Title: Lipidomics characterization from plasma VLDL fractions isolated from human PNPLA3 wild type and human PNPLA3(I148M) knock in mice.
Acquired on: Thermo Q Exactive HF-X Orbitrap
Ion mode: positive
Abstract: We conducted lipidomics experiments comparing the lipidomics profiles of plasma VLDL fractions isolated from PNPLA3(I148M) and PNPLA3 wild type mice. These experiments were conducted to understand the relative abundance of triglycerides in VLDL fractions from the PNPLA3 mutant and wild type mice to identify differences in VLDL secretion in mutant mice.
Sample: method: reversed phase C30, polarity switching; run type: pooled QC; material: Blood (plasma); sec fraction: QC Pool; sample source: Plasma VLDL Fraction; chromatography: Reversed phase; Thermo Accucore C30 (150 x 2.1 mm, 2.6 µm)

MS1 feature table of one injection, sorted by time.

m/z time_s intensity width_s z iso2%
970.0049 1330 5.6e5 18 - -
337.1044 1330 4.7e5 13 - -
350.2665 1330 4.7e5 14 - -
215.1255 1330 3.5e5 11 - -
344.1759 1330 3.1e5 12 - -
923.8394 1331 6.7e5 4 - -
310.2351 1331 6.6e5 14 - -
376.3186 1331 6.2e5 17 - -
845.8497 1331 4.4e5 14 - -
769.6923 1331 4.3e5 5 - -
1037.0927 1331 4.0e5 15 - -
685.4361 1331 3.4e5 10 - -
207.0851 1331 2.8e5 4 - -
250.1777 1332 7.7e5 18 - -
736.7367 1332 4.0e5 16 - -
765.7206 1332 3.8e5 14 - -
966.9797 1332 3.3e5 11 - -
814.7141 1332 3.2e5 10 - -
1065.1221 1332 3.2e5 14 - -
679.5751 1333 6.5e5 17 - -
859.7620 1333 6.0e5 18 - -
722.5892 1333 5.9e5 41 - -
374.3029 1333 5.3e5 18 - -
1007.8667 1333 4.9e5 14 - -
517.2564 1333 4.7e5 15 - -
770.6912 1333 4.3e5 12 - -
215.0790 1333 4.0e5 11 - -
406.3293 1333 3.9e5 13 - -
999.0399 1333 3.1e5 4 - -
333.1881 1333 3.0e5 7 - -
285.1307 1334 8.3e5 18 - -
942.9776 1334 5.0e5 43 - -
1097.1128 1334 4.9e5 35 - -
1124.1410 1334 4.3e5 12 - -
739.5724 1334 4.3e5 14 - -
1038.0977 1334 4.1e5 10 - -
980.0183 1334 3.7e5 11 - -
1140.1358 1334 3.0e5 10 - -
1078.1660 1335 3.7e5 16 - -
606.6030 1336 3.7e5 9 - -
